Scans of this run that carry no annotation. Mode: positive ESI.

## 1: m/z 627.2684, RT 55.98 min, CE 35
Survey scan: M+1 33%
**S over 50%** 402.2510, 473.4125, 610.3604
**M 10 to 50%** 314.1609, 315.2415, 360.3737, 472.7035, 582.3481
**W up to 10%** 227.1535, 466.4008, 491.2625, 506.9804, 566.6359, 581.2941, 593.4199, 609.3329, 611.3991, 613.0679

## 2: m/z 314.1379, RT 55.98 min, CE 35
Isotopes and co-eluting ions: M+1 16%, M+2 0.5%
**S over 50%** 176.9933
**M 10 to 50%** 177.9908
**W up to 10%** 144.9268, 146.0168, 305.7227

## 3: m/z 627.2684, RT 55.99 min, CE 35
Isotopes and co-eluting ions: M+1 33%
**S over 50%** 402.2656, 473.3679
**M 10 to 50%** 314.9866, 316.2583, 360.2055, 403.2737, 474.3798, 491.5193, 582.3320, 583.3504, 610.2803, 611.3335
**W up to 10%** 314.0597, 448.4918, 462.0214, 567.2632, 612.1902, 618.1497

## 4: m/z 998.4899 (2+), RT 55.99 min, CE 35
**S over 50%** 1997.2528
**W up to 10%** 685.2509, 953.8638, 1870.5422, 1948.8236, 1960.6672, 1964.2291, 1988.9867

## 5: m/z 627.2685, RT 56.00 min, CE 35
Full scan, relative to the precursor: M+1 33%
**S over 50%** 402.1484, 473.3123
**M 10 to 50%** 314.2379, 315.2066, 582.2978, 610.3382
**W up to 10%** 227.1101, 278.3464, 387.2900, 419.3182, 466.4221, 472.2289, 490.4776, 491.2774, 511.4003, 553.4792, 564.2869, 611.4108

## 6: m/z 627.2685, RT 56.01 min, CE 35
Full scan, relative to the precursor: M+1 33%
**S over 50%** 402.3318, 473.2382, 610.3799, 611.3947
**M 10 to 50%** 315.1932, 403.2791, 474.1318, 491.4329, 492.3511, 582.3965, 583.2338, 592.7072, 599.9664
**W up to 10%** 227.1831, 314.1686, 360.2847, 466.4147, 597.5662

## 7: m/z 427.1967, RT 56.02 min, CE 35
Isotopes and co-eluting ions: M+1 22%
**S over 50%** 314.3882, 315.1388, 409.2542
**M 10 to 50%** 185.1624, 197.0081, 230.0799, 328.1692, 338.4079, 354.3468, 357.4427, 360.1805, 380.3673, 392.2626, 398.2799, 410.3299, 411.3492, 418.6793, 419.4727

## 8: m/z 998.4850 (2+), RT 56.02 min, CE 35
**S over 50%** 1874.0143, 1883.2947, 1989.8883
**M 10 to 50%** 954.0044, 1918.5632, 1958.5450, 1971.0916, 1982.3059, 1991.5929, 1995.0922
**W up to 10%** 685.1553, 918.3983, 1908.3280, 1912.5236, 1938.7155, 1950.0353, 1955.4597, 1984.0441

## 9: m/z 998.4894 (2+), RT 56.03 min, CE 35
**S over 50%** 1963.8210, 1968.4998, 1969.1937
**M 10 to 50%** 685.3299, 907.5457, 953.8365, 1845.5139, 1864.4402, 1927.0851, 1931.0558, 1937.3933, 1955.1399, 1965.6642, 1974.9232, 1976.7579, 1988.3063
**W up to 10%** 1888.6897, 1980.8190

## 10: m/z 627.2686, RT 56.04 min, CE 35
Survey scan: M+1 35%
**S over 50%** 402.1913, 473.2324, 610.3658, 611.3291
**M 10 to 50%** 315.3215, 360.2255, 403.4253, 474.3760, 491.4498, 582.3037, 583.4566, 597.5498
**W up to 10%** 227.0999, 316.2929, 492.3309, 540.5239, 612.4568, 620.4762

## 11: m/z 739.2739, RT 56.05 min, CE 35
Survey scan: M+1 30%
**S over 50%** 432.2348
**W up to 10%** 414.2488

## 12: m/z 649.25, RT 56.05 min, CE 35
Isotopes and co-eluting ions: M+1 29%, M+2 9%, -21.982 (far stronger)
**S over 50%** 336.2786
**M 10 to 50%** 579.9016, 599.3549, 631.2593
**W up to 10%** 374.8241, 447.0407, 486.7711, 535.4973, 564.2238, 605.1983, 632.3147

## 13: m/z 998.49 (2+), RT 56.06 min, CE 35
**S over 50%** 953.9125, 1988.4445
**M 10 to 50%** 883.0498, 918.3429, 1820.5040, 1859.3499, 1860.9781, 1947.9910, 1951.9105, 1954.1545, 1970.2523, 1990.9952, 1996.1721
**W up to 10%** 967.3757, 1480.7189, 1906.9584, 1945.4906, 1955.5002

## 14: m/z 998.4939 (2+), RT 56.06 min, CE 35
**S over 50%** 1962.2626
**M 10 to 50%** 1751.8870, 1972.3274, 1989.8357, 1995.6814
**W up to 10%** 882.5334, 1044.6464, 1918.9193, 1921.6345, 1922.9886, 1937.1537, 1953.7473, 1955.3353, 1960.4089, 1974.3871, 1975.2294, 1986.7815, 1997.4495

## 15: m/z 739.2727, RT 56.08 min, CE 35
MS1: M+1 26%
**S over 50%** 432.2405
**W up to 10%** 348.3535, 358.3565, 372.2638, 700.0711, 721.5165

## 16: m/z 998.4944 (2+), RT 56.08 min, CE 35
**S over 50%** 1979.6315, 1990.4529
**M 10 to 50%** 907.6735, 953.8933, 1045.1606, 1081.6882, 1149.6675, 1859.2118, 1907.9137, 1926.1190, 1936.4679, 1948.4518, 1955.3342, 1965.2953, 1970.0765
**W up to 10%** 685.3944, 1976.6467, 1992.6531

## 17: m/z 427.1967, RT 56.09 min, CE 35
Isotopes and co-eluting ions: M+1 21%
**S over 50%** 315.2329, 410.4586
**M 10 to 50%** 152.9187, 255.2518, 280.3094, 287.7467, 313.3185, 354.7347, 356.3616, 365.3454, 388.3909, 393.2226, 400.1782, 409.3425, 413.3227
**W up to 10%** 263.3058, 298.3488, 341.2745

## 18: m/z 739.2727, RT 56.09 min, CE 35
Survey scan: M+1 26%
**S over 50%** 432.2597, 433.3935
**M 10 to 50%** 608.1829
**W up to 10%** 371.1978, 614.6110, 691.2476, 722.5599

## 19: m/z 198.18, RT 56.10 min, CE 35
**S over 50%** 83.0316, 97.0146, 106.9949, 120.9443, 180.1560
**M 10 to 50%** 71.9657, 78.9634, 85.9085, 93.0379, 94.9024, 99.9647, 111.0748, 114.1185, 125.1045, 128.0302, 152.1127, 156.1270, 157.0085

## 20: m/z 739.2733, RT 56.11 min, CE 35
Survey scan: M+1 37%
**S over 50%** 432.2903
**W up to 10%** 308.2823

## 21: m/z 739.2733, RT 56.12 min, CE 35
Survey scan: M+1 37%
**S over 50%** 432.3010, 433.3809
**W up to 10%** 415.0882, 426.7188, 633.4334, 684.1664, 722.4686

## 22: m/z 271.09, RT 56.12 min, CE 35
**S over 50%** 207.1138, 223.9567
**M 10 to 50%** 180.0152, 193.1250, 225.0708, 253.1256
**W up to 10%** 181.0678, 206.0398, 211.1361, 229.0480, 234.8386, 241.0658, 243.0637

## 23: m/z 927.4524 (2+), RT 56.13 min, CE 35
**S over 50%** 883.0093, 1841.1715
**M 10 to 50%** 786.4970, 806.2967, 833.5926, 834.5726, 846.7269, 868.8190, 909.6098, 981.6487, 1110.2196, 1197.8513, 1625.1136, 1664.3866, 1686.5201, 1829.6615, 1849.1925
**W up to 10%** 1518.8650

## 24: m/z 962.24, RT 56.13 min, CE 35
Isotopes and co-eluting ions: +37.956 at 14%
**S over 50%** 474.5200, 511.2947, 555.6433
**M 10 to 50%** 806.9359, 952.6738

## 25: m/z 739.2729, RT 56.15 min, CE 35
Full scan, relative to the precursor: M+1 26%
**S over 50%** 432.3277, 433.3026
**W up to 10%** 218.9041, 308.1617, 372.3464, 414.2795, 457.7527, 604.6717, 681.5302, 722.3453

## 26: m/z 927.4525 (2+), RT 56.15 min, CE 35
**S over 50%** 882.8933
**M 10 to 50%** 833.4064, 1819.7850
**W up to 10%** 749.4179, 776.3784, 804.9695, 868.6989, 909.6546, 1053.0192, 1081.1226, 1367.6630, 1480.7059, 1551.3744, 1806.6791

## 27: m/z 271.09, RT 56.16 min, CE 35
**S over 50%** 207.1095, 223.9545
**M 10 to 50%** 179.9583, 193.1271, 225.0804, 253.1819
**W up to 10%** 229.1375, 234.9928

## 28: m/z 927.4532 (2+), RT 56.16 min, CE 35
**S over 50%** 882.7812
**M 10 to 50%** 739.4380, 848.4637, 912.8087, 997.3359, 1752.7257, 1790.9153, 1807.0851
**W up to 10%** 769.1845, 806.9383, 833.2752, 835.5281, 908.5749, 1024.7577, 1689.0651, 1767.8337, 1832.8933, 1843.4230

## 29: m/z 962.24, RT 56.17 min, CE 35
**S over 50%** 830.5101, 882.8690, 920.5751, 943.4700
**M 10 to 50%** 475.6602, 506.4882, 813.3902, 816.9527, 831.5767, 900.5168, 921.5708, 925.9895, 927.1757, 930.7395
**W up to 10%** 834.4818, 886.5313

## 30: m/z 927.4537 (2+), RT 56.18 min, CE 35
**S over 50%** 882.8992
**M 10 to 50%** 833.3439
**W up to 10%** 776.3112, 868.9706, 883.8408, 1480.8519, 1551.7474

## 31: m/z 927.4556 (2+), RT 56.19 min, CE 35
**S over 50%** 882.7982, 1003.5438, 1783.4208
**M 10 to 50%** 564.5255, 742.2800, 908.9216, 1247.1206, 1284.8981, 1750.4456, 1803.8226
**W up to 10%** 725.2609, 833.6355, 877.8357, 884.9294, 893.4877, 903.4960, 912.9656, 1761.1213

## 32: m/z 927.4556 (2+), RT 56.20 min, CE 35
**S over 50%** 883.3552
**M 10 to 50%** 833.9604, 1481.5956, 1810.6003, 1851.5458
**W up to 10%** 303.3052, 746.9868, 805.2419, 854.1567, 878.6562, 883.9818, 886.7928, 976.9191, 978.2932, 1322.0087, 1699.7103, 1818.4773

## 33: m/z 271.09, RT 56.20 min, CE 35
**S over 50%** 207.1397, 223.9832
**M 10 to 50%** 180.1184, 193.0836, 225.0916, 253.1266
**W up to 10%** 180.9731, 206.0854, 228.9814, 241.1622, 243.0008

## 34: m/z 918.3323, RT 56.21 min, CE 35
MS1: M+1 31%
**S over 50%** 611.2335
**M 10 to 50%** 316.2102, 370.3122, 444.1992, 574.3364, 873.0339
**W up to 10%** 645.5021, 882.1305, 899.8784

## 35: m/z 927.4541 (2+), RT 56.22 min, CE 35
**S over 50%** 882.8829
**M 10 to 50%** 833.3495
**W up to 10%** 749.4583, 776.4386, 804.9918, 977.2162, 1367.6976, 1480.7472, 1551.7578, 1760.4259, 1802.4397

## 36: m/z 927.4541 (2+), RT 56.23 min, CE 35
**S over 50%** 883.3641
**M 10 to 50%** 833.8489
**W up to 10%** 777.0612, 865.1605, 869.3071, 1481.6361, 1552.5448, 1729.2411

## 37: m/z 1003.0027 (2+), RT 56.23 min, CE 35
**S over 50%** 1879.7424, 1976.9384, 1982.2317
**M 10 to 50%** 270.3749, 863.7468, 920.4373, 1808.0529, 1940.3158, 1974.9530, 1975.9309, 1985.3138, 1990.0110
**W up to 10%** 1065.0586, 1126.3208, 1328.4491, 1801.4205, 1971.3815, 1994.8204

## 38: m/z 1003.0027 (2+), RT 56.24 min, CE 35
**S over 50%** 1990.8113
**M 10 to 50%** 1895.4996, 1900.7546, 1903.9291, 1947.4456, 1968.2369, 1987.4725, 1990.0388
**W up to 10%** 1767.6364, 1779.2410, 1795.8978, 1902.2709, 1912.9615, 1961.7875, 1992.3370, 1994.5824, 1995.8118, 1997.3264

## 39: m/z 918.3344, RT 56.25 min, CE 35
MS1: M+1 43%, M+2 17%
**S over 50%** 611.2383
**M 10 to 50%** 430.2877, 729.2890, 755.7996, 833.5015, 882.6883, 900.0683
**W up to 10%** 344.8467, 389.1319, 412.0947, 448.2225, 580.4498, 612.1208, 819.8912

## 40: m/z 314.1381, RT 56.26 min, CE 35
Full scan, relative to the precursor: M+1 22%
**S over 50%** 177.0104
**W up to 10%** 145.0706

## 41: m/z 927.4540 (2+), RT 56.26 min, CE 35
**S over 50%** 883.3041
**M 10 to 50%** 833.7958
**W up to 10%** 776.8099, 805.4268, 869.2835, 884.0661, 907.7485, 1480.9166, 1481.5647, 1552.6720

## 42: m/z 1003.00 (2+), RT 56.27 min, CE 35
**S over 50%** 1998.9166
**M 10 to 50%** 1931.6703, 1961.1355, 1962.6979, 1981.3357
**W up to 10%** 920.3860, 930.4506, 1174.3743, 1760.4205, 1849.8143, 1913.6683, 1919.3724, 1954.1292, 1958.2205, 1966.2673, 1972.3020, 1988.4659, 1999.8688

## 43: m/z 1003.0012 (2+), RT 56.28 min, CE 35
**S over 50%** 1996.6160
**M 10 to 50%** 1927.5778, 1945.8601, 1956.7770, 1979.5906
**W up to 10%** 695.4065, 933.4049, 988.7722, 1047.6353, 1811.1246, 1830.6527, 1860.4700, 1893.3073, 1959.0797, 1962.3331, 1964.6571, 1971.5647, 1999.4012

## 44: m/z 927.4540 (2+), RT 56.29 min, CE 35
**S over 50%** 883.8240
**M 10 to 50%** 777.2230, 777.8503, 834.3762, 1842.0398, 1853.1981
**W up to 10%** 409.3996, 718.6450, 765.1789, 805.4365, 833.6599, 884.9716, 1413.1547, 1553.6152, 1717.5094, 1737.5872, 1805.1720, 1840.9945

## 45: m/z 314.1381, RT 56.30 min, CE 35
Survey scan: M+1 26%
**S over 50%** 177.0005
**W up to 10%** 144.9662, 296.1274

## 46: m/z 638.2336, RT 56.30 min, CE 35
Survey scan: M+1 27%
**S over 50%** 462.3030, 464.2852
**M 10 to 50%** 602.3232, 620.2325
**W up to 10%** 449.3683, 463.0375, 576.6445, 578.5394, 594.3452, 626.1280

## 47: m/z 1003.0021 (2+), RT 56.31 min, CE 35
**S over 50%** 1987.9539
**M 10 to 50%** 920.4072, 990.2124, 1872.0638, 1882.8285, 1894.7169, 1922.3464, 1932.4968, 1934.1095, 1936.8783, 1955.8075, 1990.6730
**W up to 10%** 863.5021, 962.8621, 1939.8712, 1953.0746, 1987.2142, 1994.5140

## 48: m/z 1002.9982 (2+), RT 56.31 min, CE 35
**S over 50%** 1958.4940, 1986.2780
**M 10 to 50%** 1951.2029, 1972.9991
**W up to 10%** 1039.4355, 1868.0958, 1915.9602, 1932.8671, 1947.0959, 1963.4132, 1979.9418, 1997.5548

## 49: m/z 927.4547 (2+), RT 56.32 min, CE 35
**S over 50%** 883.8394
**M 10 to 50%** 834.3373
**W up to 10%** 839.2861, 869.7127, 1082.8264, 1129.4315, 1383.2755, 1482.8536, 1553.2694, 1841.2440

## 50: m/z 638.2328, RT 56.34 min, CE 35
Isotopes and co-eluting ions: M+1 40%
**S over 50%** 462.3015, 464.3358
**M 10 to 50%** 620.4200
**W up to 10%** 297.2056, 463.2698, 584.3864, 590.4205, 594.3813, 602.4548

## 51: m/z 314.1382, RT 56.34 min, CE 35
**S over 50%** 176.9704
**W up to 10%** 144.9562, 279.2534, 295.7274

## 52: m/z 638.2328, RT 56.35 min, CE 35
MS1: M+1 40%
**S over 50%** 462.3321, 463.3203, 464.2980, 465.3991
**M 10 to 50%** 603.4014, 620.3051, 621.3170
**W up to 10%** 491.2756, 536.5174, 595.3774, 602.1653, 607.4034

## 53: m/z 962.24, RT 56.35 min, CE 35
**S over 50%** 671.6774, 800.5179, 811.2333, 881.7612, 950.3029
**M 10 to 50%** 436.9921, 627.1120, 786.1890
**W up to 10%** 724.4484, 859.4147

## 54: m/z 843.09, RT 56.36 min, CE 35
**S over 50%** 336.1230, 496.0376, 573.1420, 608.7972, 712.3275, 799.5486, 806.8895, 812.6738
**M 10 to 50%** 433.4581, 510.4877, 528.5466, 650.1042, 663.3242, 706.0955, 707.5781, 765.0259, 771.5858, 822.0967

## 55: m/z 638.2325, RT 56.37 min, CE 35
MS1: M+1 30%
**S over 50%** 462.3282, 464.3485
**M 10 to 50%** 620.3581
**W up to 10%** 297.3127, 463.4443, 576.2813, 584.3853, 602.3416

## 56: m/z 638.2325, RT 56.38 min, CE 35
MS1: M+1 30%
**S over 50%** 462.3578, 463.3419, 464.3527, 465.3326
**M 10 to 50%** 620.3505, 621.3556
**W up to 10%** 504.1628, 519.3604, 551.2415, 577.5958, 583.9468, 585.1394, 591.5723, 602.1618, 603.1030, 603.8334

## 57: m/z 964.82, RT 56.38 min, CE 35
**S over 50%** 377.3613, 542.1973, 589.4042, 834.4963, 902.2731, 918.4722
**M 10 to 50%** 451.1586, 631.6160, 670.5292, 862.6750, 928.2341

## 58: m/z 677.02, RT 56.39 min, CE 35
**S over 50%** 496.2906, 507.9164, 546.8614, 612.1857, 641.1309, 644.3599, 645.3815, 652.4924, 658.3027
**M 10 to 50%** 281.2340, 326.2880, 494.1201, 502.2574, 563.4771, 640.0300, 659.0572, 665.5279, 668.4368

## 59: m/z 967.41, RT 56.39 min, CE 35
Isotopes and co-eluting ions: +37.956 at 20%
**S over 50%** 836.9075, 857.1523, 929.6166, 949.0200
**M 10 to 50%** 605.5451, 607.7933, 641.2266, 678.2283, 786.4451, 814.7907, 866.7510, 892.5585, 931.1744

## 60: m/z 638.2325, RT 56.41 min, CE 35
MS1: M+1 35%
**S over 50%** 463.2849, 464.2917, 465.4178
**M 10 to 50%** 462.2998, 603.3519, 620.4694, 621.4218
**W up to 10%** 297.1167, 298.1033, 490.4840, 491.2755, 521.4189, 577.4331, 585.1943, 602.0854

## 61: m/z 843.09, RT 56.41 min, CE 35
**S over 50%** 592.2412, 832.7482
**M 10 to 50%** 435.4654, 689.2425, 756.6042, 779.3162, 825.3034
**W up to 10%** 527.9703, 567.4074

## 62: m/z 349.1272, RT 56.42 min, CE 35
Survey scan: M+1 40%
**S over 50%** 167.0666
**M 10 to 50%** 194.9948
**W up to 10%** 331.2330

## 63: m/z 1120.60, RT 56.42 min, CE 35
**S over 50%** 790.1014, 868.4807
**M 10 to 50%** 360.3824, 735.3429, 990.5459
**W up to 10%** 326.8062, 661.0649

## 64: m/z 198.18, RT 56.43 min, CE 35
**S over 50%** 83.0111, 106.9897, 110.9834, 180.1268
**M 10 to 50%** 68.8851, 80.9886, 92.8967, 94.9854, 96.9034, 100.0375, 113.9505, 121.0850, 125.0246, 128.0712, 152.0135, 156.0744, 156.9045, 170.1332

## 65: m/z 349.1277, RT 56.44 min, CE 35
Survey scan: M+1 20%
**S over 50%** 167.0620
**W up to 10%** 163.0427, 194.9982

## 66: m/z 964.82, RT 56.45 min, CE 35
**S over 50%** 913.9169, 948.9078
**M 10 to 50%** 625.4777, 657.4581, 865.7460, 946.6439
**W up to 10%** 507.3427, 774.2693, 874.0494, 893.3535

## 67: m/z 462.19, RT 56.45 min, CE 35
**S over 50%** 444.2504, 452.9619
**M 10 to 50%** 194.1184, 212.9987, 277.1312, 328.1393, 392.8235, 398.4518, 399.2813, 400.0483, 413.2407, 416.3667, 424.2830, 430.2642, 431.9456, 435.3917, 443.2525, 445.2797

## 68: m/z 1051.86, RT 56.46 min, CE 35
**S over 50%** 724.5814, 856.2783, 1033.7424
**M 10 to 50%** 543.1384, 685.2379, 810.4191, 908.6810, 1015.8265

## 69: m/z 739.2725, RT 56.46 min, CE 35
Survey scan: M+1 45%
**S over 50%** 432.3320, 433.3621, 434.3486
**M 10 to 50%** 414.1990, 723.1434
**W up to 10%** 328.2612, 404.2557, 405.7710, 415.3173, 444.9946, 475.2418, 639.7087, 675.7508, 687.4885, 689.4682, 704.4802, 718.1906, 720.7752

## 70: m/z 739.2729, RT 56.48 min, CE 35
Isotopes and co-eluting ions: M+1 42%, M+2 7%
**S over 50%** 432.2581
**M 10 to 50%** 414.3060
**W up to 10%** 386.2387, 404.3235

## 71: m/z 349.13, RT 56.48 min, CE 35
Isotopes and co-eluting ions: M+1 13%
**S over 50%** 167.0633
**W up to 10%** 162.9657, 195.0699

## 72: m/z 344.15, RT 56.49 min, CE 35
**S over 50%** 176.9806
**M 10 to 50%** 326.2453
**W up to 10%** 144.9863, 325.3363, 327.1933, 329.1803

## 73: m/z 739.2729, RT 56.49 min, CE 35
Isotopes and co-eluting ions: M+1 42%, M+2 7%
**S over 50%** 432.3238, 433.3109, 434.3278
**M 10 to 50%** 415.4388, 723.1521
**W up to 10%** 389.7021, 414.4440, 416.3611, 516.5634, 543.0707, 581.1158, 636.9656, 667.7439, 679.5903, 698.3962, 703.1180, 719.8738, 726.4434

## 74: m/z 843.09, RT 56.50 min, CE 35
**S over 50%** 793.4681, 825.2634
**M 10 to 50%** 452.0547, 498.3797, 503.6578, 610.4595, 646.4739, 710.6240, 718.6497, 806.2556, 810.2056, 824.0700
**W up to 10%** 630.3730, 735.1166, 746.1657, 789.0931, 796.7029

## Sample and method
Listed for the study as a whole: food metagenome, blank sample
Acquired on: LTQ-FT (Thermo Fisher Scientific)
Sample: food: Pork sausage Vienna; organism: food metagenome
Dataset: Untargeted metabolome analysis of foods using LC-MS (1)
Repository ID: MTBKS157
